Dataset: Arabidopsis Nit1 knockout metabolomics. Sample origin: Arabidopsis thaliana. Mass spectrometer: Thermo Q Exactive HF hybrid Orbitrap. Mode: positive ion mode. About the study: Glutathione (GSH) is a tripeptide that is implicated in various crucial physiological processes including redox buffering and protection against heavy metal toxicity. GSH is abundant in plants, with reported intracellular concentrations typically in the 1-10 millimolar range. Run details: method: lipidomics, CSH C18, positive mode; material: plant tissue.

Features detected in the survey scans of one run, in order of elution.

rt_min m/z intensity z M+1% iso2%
6.84 748.661 1.5e6 1 54 18
6.84 236.074 9.7e5 - - -
6.84 159.031 8.7e5 - - -
6.84 214.106 6.0e5 - - -
6.85 612.557 3.4e6 1 41 9
6.86 553.441 4.7e6 1 41 9
6.86 693.565 1.5e6 1 47 10
6.86 784.661 1.4e6 1 53 -
6.86 552.433 6.1e5 - - -
6.87 842.665 3.1e6 1 53 -
6.87 894.620 2.1e6 1 57 19
6.87 191.107 1.7e6 1 14 -
6.87 1023.702 9.0e5 1 52 -
6.87 916.603 8.2e5 1 47 16
6.87 822.566 7.0e5 1 49 -
6.87 789.617 7.0e5 1 55 -
6.87 922.292 6.4e5 1 91 66
6.87 695.614 5.1e5 1 59 -
6.88 732.667 3.0e6 - - -
6.88 664.625 2.5e6 1 53 13
6.88 679.619 1.5e6 - - -
6.88 686.608 1.3e6 1 39 67
6.88 715.660 6.9e5 1 24 -
6.88 734.674 5.2e5 1 15 -
6.88 219.048 8.0e5 - - -
6.88 233.113 5.6e5 - - -
6.89 214.102 1.3e6 - - -
6.91 366.264 2.2e6 - - -
6.91 737.623 1.6e6 1 51 15
6.91 733.670 1.6e6 - - -
6.91 660.592 1.4e6 1 45 10
6.91 714.657 1.1e6 - - -
6.91 680.623 6.4e5 1 43 -
6.91 638.609 3.4e6 1 43 9
6.91 424.794 3.0e6 2 49 -
6.91 848.582 1.8e6 1 54 23
6.91 617.603 1.6e6 1 49 12
6.91 852.675 1.5e6 1 50 13
6.91 857.629 1.4e6 1 64 -
6.91 206.090 1.1e6 - - -
6.91 191.071 7.5e5 - - -
6.91 760.699 6.5e5 - - -
6.91 808.550 6.2e5 - - -
6.91 675.607 5.8e5 1 47 -
6.91 876.694 5.7e5 1 65 -
6.92 395.368 5.4e5 1 32 -
6.94 324.217 4.0e6 1 19 -
6.94 850.676 2.8e6 1 47 -
6.94 828.694 2.2e6 1 45 15
6.94 869.560 1.8e6 1 72 -
6.94 656.620 1.5e6 1 35 -
6.94 436.343 1.3e6 - - -
6.94 411.786 1.3e6 2 51 -
6.94 682.636 1.2e6 1 35 6
6.94 668.620 1.1e6 1 50 -
6.94 812.618 1.1e6 1 48 19
6.94 281.165 9.4e5 - - -
6.94 242.121 7.7e5 - - -
6.94 678.604 7.3e5 - - -
6.94 805.612 7.2e5 1 55 -
6.94 188.055 6.9e5 - - -
6.94 704.618 6.3e5 1 49 -
6.94 690.602 6.1e5 - - -
6.94 367.268 5.3e5 - - -
6.95 887.570 1.9e6 1 66 25
6.97 171.149 5.5e5 - - -
6.97 901.549 2.5e6 1 62 29
6.98 413.267 1.7e6 1 23 -
6.99 666.606 6.4e5 1 56 -
6.99 695.614 5.2e5 1 49 -
6.99 721.612 5.3e5 1 47 -
7.00 302.145 1.1e6 - - -
7.01 247.167 5.1e5 - - -
7.02 870.599 5.8e5 - - -
7.02 848.617 1.8e6 1 50 -
7.02 821.681 1.8e6 1 58 17
7.02 648.537 1.1e6 1 53 14
7.03 906.703 7.5e5 1 64 -
7.03 1007.718 5.7e5 1 52 -
7.03 844.756 5.4e5 1 57 -
7.06 816.725 4.7e6 1 59 19
7.06 822.600 4.4e6 1 47 11
7.06 880.686 2.4e6 1 49 15
7.06 868.681 2.2e6 1 44 -
7.06 858.705 2.0e6 1 48 15
7.06 806.535 1.4e6 1 51 -
7.06 844.582 1.0e6 1 53 15
7.06 1049.713 9.1e5 1 57 -
7.06 887.570 8.1e5 - - -
7.07 214.080 1.5e6 - - -
7.10 679.619 1.3e6 1 49 20
7.10 737.623 7.6e5 1 51 -
7.10 1057.279 1.1e6 1 78 59
7.10 1056.278 9.7e5 - - -
7.10 1024.760 5.5e5 1 69 65
7.12 803.597 3.5e6 1 62 19
7.12 789.616 2.5e6 1 59 19
7.12 749.623 2.2e6 1 49 16
7.12 746.610 1.5e6 - - -
7.12 209.081 8.3e5 - - -
7.12 812.693 6.4e5 1 56 -
7.12 617.603 6.2e5 1 47 -
7.12 826.673 5.9e5 1 68 -
7.12 767.635 5.4e5 1 52 -
7.13 748.685 4.6e6 1 32 6
7.13 828.762 1.2e6 1 59 -
7.13 807.692 8.2e5 - - -
7.13 434.826 6.9e5 2 77 -
7.15 805.685 4.5e6 1 62 -
7.15 800.730 3.8e6 1 61 18
7.16 765.692 4.3e6 1 63 20
7.16 697.630 7.9e5 1 61 -
7.19 845.628 2.0e6 1 61 17
7.19 470.437 1.5e6 1 26 -
7.19 841.676 1.5e6 1 39 -
7.19 688.623 8.0e5 1 45 -
7.19 818.227 6.6e5 1 82 76
7.19 821.684 5.7e5 - - -
7.19 1057.734 5.2e5 1 69 -
7.19 856.682 5.0e5 1 49 -
7.20 787.601 4.9e6 1 60 -
7.20 840.673 2.8e6 - - -
7.20 666.640 1.6e6 1 55 -
7.20 448.841 1.4e6 2 50 -
7.20 1056.277 1.4e6 1 91 95
7.20 896.675 1.1e6 1 52 -
7.21 640.624 1.6e6 1 43 -
7.21 810.678 1.3e6 1 63 -
7.21 852.673 8.2e5 1 50 -
7.21 704.617 7.7e5 1 52 -
7.21 764.636 5.7e5 - - -
7.21 678.641 5.1e5 1 22 -
7.22 765.617 2.5e6 1 68 20
7.22 160.076 5.7e5 - - -
7.22 886.656 5.1e5 1 42 -
7.23 708.651 1.1e6 1 58 -
7.23 593.277 7.3e5 - - -
7.24 218.147 4.3e6 - - -
7.24 218.391 2.4e6 - - -
7.24 903.879 1.4e6 - - -
7.24 218.398 1.3e6 - - -
7.24 784.549 9.3e5 1 40 -
7.24 857.552 8.6e5 - - -
7.24 872.112 8.4e5 - - -
7.25 812.560 9.0e5 - - -
7.26 871.110 1.2e6 3 203 -
7.26 872.448 1.5e6 - - -
7.26 856.550 1.2e6 - - -
7.26 304.212 1.0e6 - - -
7.27 876.590 1.3e6 - - -
7.27 813.565 6.8e5 - - -
7.28 828.691 1.8e6 1 62 -
7.28 850.598 1.6e6 1 45 -
7.28 872.706 1.5e6 - - -
7.28 870.564 1.2e6 - - -
7.28 909.528 7.4e5 - - -
7.29 978.754 9.8e5 1 53 -
7.29 575.504 5.7e5 - - -
7.31 816.724 7.2e5 1 79 -
7.31 747.681 2.4e6 - - -
7.31 620.577 2.4e6 1 50 7
7.31 425.802 1.7e6 2 69 -
7.31 882.644 1.4e6 1 71 29
7.31 704.617 1.2e6 1 51 -
7.31 868.646 1.0e6 1 54 -
7.31 1058.276 6.4e5 - - -
7.33 159.031 7.0e5 - - -
7.33 214.106 5.8e5 - - -
7.33 720.631 6.5e5 - - -
7.34 898.735 1.8e6 1 72 -
7.34 748.684 1.5e6 - - -
7.34 805.685 1.1e6 1 61 21
7.34 209.081 9.9e5 - - -
7.34 608.541 9.4e5 1 47 -
7.34 302.145 8.6e5 - - -
7.34 1056.277 7.7e5 1 89 -
7.34 840.647 7.2e5 1 47 -
7.34 799.644 5.3e5 - - -
7.35 787.601 5.0e6 1 57 16
7.35 920.717 1.1e6 1 63 14
7.35 229.123 7.8e5 - - -
7.36 901.548 1.2e6 1 63 18
7.36 721.597 1.2e6 1 47 -
7.36 475.431 6.0e5 1 31 -
7.36 214.080 1.3e6 - - -
7.37 214.102 1.1e6 - - -
7.37 214.074 5.3e5 - - -
7.38 508.546 1.5e6 1 40 -
7.39 810.679 1.2e6 1 55 -
7.39 814.633 2.6e6 1 52 17
7.39 798.641 9.8e5 - - -
7.40 859.644 3.0e6 1 70 26
7.40 765.618 2.2e6 1 53 13
7.40 819.627 1.2e6 1 71 27
7.41 859.253 2.1e6 1 64 46
7.41 833.316 1.1e6 - - -
7.41 797.644 7.5e5 - - -
7.41 896.565 6.7e5 - - -
7.41 423.274 6.1e5 - - -
7.41 818.218 5.8e5 1 71 -
7.41 903.321 5.6e5 1 78 -
7.41 397.383 3.8e6 1 37 -
7.41 208.057 2.0e6 1 7 -
7.41 883.251 1.9e6 1 65 65
7.41 208.307 1.6e6 - - -
7.41 208.063 1.3e6 - - -
7.41 208.556 1.2e6 2 18 -
7.41 208.313 1.0e6 2 45 -
7.41 833.149 9.7e5 - - -
7.41 208.563 9.0e5 2 15 -
7.41 208.806 7.8e5 - - -
7.41 593.277 7.1e5 - - -
7.41 1072.769 7.0e5 - - -
7.41 817.219 6.8e5 - - -
7.41 910.531 5.3e5 - - -
7.42 413.802 6.7e5 2 81 -
7.43 395.368 5.8e5 - - -
7.43 404.778 1.0e6 - - -
7.43 149.133 7.3e5 - - -
7.43 477.446 5.3e5 - - -
7.44 217.890 4.8e6 2 17 -
7.44 808.550 4.0e6 1 45 17
7.44 217.896 3.1e6 2 19 -
7.44 218.140 2.9e6 - - -
7.44 218.147 1.8e6 - - -
7.44 341.306 1.4e6 1 15 -
7.44 313.274 1.4e6 - - -
7.44 597.546 1.3e6 1 42 -
7.44 341.320 1.2e6 - - -
7.44 409.383 1.2e6 1 24 -
7.44 162.149 1.1e6 - - -
7.44 674.610 9.9e5 1 55 -
7.44 162.153 7.4e5 - - -
7.44 642.604 6.8e5 1 33 -
7.44 635.501 5.5e5 - - -
7.45 273.258 8.1e5 - - -
7.45 189.164 7.0e5 - - -
7.45 162.400 6.0e5 - - -
7.45 909.529 6.0e5 - - -
7.45 191.180 5.8e5 - - -
7.45 463.430 5.6e5 - - -
7.45 747.681 2.1e6 1 54 21
7.45 657.582 1.0e6 1 44 -
7.45 259.242 6.9e5 - - -
7.45 217.195 6.4e5 - - -
7.45 543.493 5.1e5 - - -
7.45 205.195 5.1e5 - - -
7.45 714.507 5.0e5 - - -
7.47 163.133 1.9e6 - - -
7.47 716.641 2.5e6 1 42 16
7.47 1000.759 6.7e5 1 44 37
7.47 816.724 6.4e5 1 69 -
7.47 653.564 5.6e5 - - -
7.48 721.597 3.0e6 1 55 12
7.48 870.696 2.3e6 1 52 -
7.48 1026.775 1.1e6 1 50 22
7.48 575.504 5.0e5 - - -
7.49 763.676 5.5e5 - - -
7.50 1046.774 5.4e5 1 54 -
7.50 788.605 1.4e6 1 61 -
7.50 798.714 6.2e5 1 80 -
7.50 1051.729 5.7e5 1 76 -
7.53 692.657 2.0e6 1 46 12
7.53 714.639 8.4e5 1 57 -
7.53 830.666 5.2e5 1 62 -
7.53 620.577 5.0e6 1 52 10
7.53 647.460 2.6e6 1 46 9
7.53 646.593 1.5e6 1 54 -
7.53 739.638 5.6e5 1 51 -
7.54 141.001 4.3e6 1 7 -
7.54 214.102 1.4e6 - - -
7.56 680.599 2.1e6 1 53 -
7.56 214.080 1.6e6 - - -
7.57 688.623 4.9e6 1 48 11
7.57 413.267 1.4e6 - - -
7.57 744.594 1.0e6 1 58 17
7.57 856.726 8.7e5 1 55 -
7.57 1130.297 8.5e5 1 105 -
7.57 436.343 7.0e5 1 32 -
7.57 645.544 5.7e5 1 46 -
7.57 640.589 5.2e5 1 43 -
7.58 878.707 1.2e6 1 49 17
7.59 163.133 1.8e6 - - -
7.59 747.682 1.2e6 1 59 20
7.59 684.652 1.2e6 - - -
7.59 805.685 8.1e5 1 63 18
7.59 706.634 8.4e5 1 50 -
7.61 214.106 5.0e5 - - -
7.61 785.586 5.0e5 1 54 -
7.62 696.652 5.0e5 1 40 -
7.64 844.605 6.1e5 1 77 -
7.65 847.644 3.3e6 1 60 19
7.65 854.662 1.6e6 - - -
7.65 780.630 1.4e6 1 65 -
7.65 656.583 1.0e6 1 32 -
7.65 682.614 6.9e5 1 52 -
7.65 827.601 5.7e5 - - -
7.66 822.623 5.1e6 1 63 20
7.66 670.615 1.1e6 1 35 -
7.66 383.368 1.1e6 1 27 -
7.66 425.378 1.1e6 1 33 -
7.66 1030.642 8.6e5 1 75 27
7.66 653.588 7.2e5 1 46 -
7.66 808.550 5.6e5 1 43 -
7.66 1046.788 5.6e5 1 85 -
7.66 740.692 5.2e5 1 67 -
7.66 666.605 5.1e5 1 45 -
7.67 413.802 1.4e6 2 49 -
7.67 826.597 1.1e6 - - -
7.67 716.642 9.4e5 1 47 -
7.67 1000.759 9.3e5 1 60 23
7.67 407.368 8.8e5 1 37 -
7.67 899.606 7.7e5 1 64 -
7.67 635.577 7.6e5 1 49 -
7.67 549.489 6.5e5 - - -
7.67 479.393 5.5e5 - - -
7.67 912.751 5.1e5 1 51 -
7.67 855.696 1.3e6 - - -
7.67 859.644 1.0e6 1 60 -
7.69 236.168 2.1e6 1 11 -
7.69 795.676 6.5e5 - - -
7.70 151.076 4.8e6 1 10 -
7.70 886.736 3.5e6 1 51 18
7.70 150.027 3.1e6 - - -
7.70 908.717 2.9e6 1 54 18
7.70 192.163 2.5e6 2 20 -
7.70 854.690 2.3e6 - - -
7.70 1132.296 2.2e6 1 60 36
7.70 766.652 2.1e6 1 51 -
7.70 1130.297 1.7e6 1 111 -
7.70 192.169 1.6e6 - - -
7.70 192.414 1.4e6 - - -
7.70 789.594 1.3e6 1 69 22
7.70 772.274 1.2e6 1 52 57
7.70 397.383 1.0e6 1 14 -
7.70 192.420 9.8e5 - - -
7.70 816.723 9.0e5 1 67 -
7.70 750.630 8.5e5 - - -
7.70 685.666 8.3e5 - - -
7.70 783.649 7.3e5 - - -
7.70 191.107 6.7e5 - - -
7.70 207.158 6.7e5 - - -
7.70 772.614 6.5e5 - - -
7.70 769.488 6.4e5 1 49 -
7.70 872.617 6.0e5 - - -
7.70 669.561 5.9e5 - - -
7.70 601.498 5.9e5 1 46 -
7.70 724.683 5.9e5 - - -
7.70 177.164 5.7e5 - - -
7.70 812.656 5.5e5 - - -
7.70 690.507 5.4e5 - - -
7.70 804.672 5.0e5 - - -
7.70 714.509 4.9e5 1 54 -
7.72 892.245 1.8e6 1 83 67
7.72 448.841 1.5e6 2 60 -
7.73 882.029 6.6e5 2 126 -
7.73 896.673 9.4e5 - - -
7.74 630.598 3.6e6 1 52 15
7.74 653.564 2.6e6 1 52 14
7.74 162.149 8.4e5 2 10 -
7.74 162.153 5.6e5 - - -
7.74 669.538 5.0e5 1 39 -
7.75 425.802 6.1e5 - - -
7.75 633.544 1.2e6 1 38 -
7.75 628.589 5.2e5 1 43 -
7.78 800.729 1.1e6 1 59 23
7.78 805.684 7.4e5 1 60 21
7.79 646.593 1.3e6 1 38 -
7.80 785.553 2.0e6 - - -
7.80 392.778 9.9e5 2 45 -
7.80 789.617 9.3e5 1 51 25
7.80 722.646 8.5e5 - - -
7.80 785.665 7.6e5 1 37 10
7.80 816.673 6.6e5 1 60 -
7.80 821.628 6.4e5 - - -
7.80 1164.841 5.4e5 - - -
7.80 462.857 5.1e5 2 51 -
7.83 784.550 3.8e6 - - -
7.83 835.644 2.8e6 1 56 17
7.83 413.267 1.7e6 1 27 3
7.83 302.145 1.3e6 - - -
7.83 395.368 1.2e6 1 27 19
7.83 1131.297 6.7e5 1 113 59
7.83 786.556 5.9e5 1 17 -
7.83 830.689 2.8e6 1 65 17
7.83 775.680 2.4e6 1 59 18
7.83 770.725 1.4e6 1 48 12
7.83 694.672 7.2e5 1 51 -
7.83 1130.297 5.3e5 - - -
7.86 1032.841 5.9e5 1 71 -
7.86 787.601 4.9e5 1 70 -
7.86 397.383 4.7e6 1 31 5
7.86 782.646 2.6e6 1 59 -
7.86 690.639 2.5e6 1 49 9
7.86 813.623 1.5e6 1 65 19
7.86 1002.775 1.3e6 1 61 21
7.86 747.608 9.6e5 - - -
7.86 632.599 9.6e5 1 39 16
7.86 575.505 7.2e5 1 40 -
7.86 855.667 6.1e5 - - -
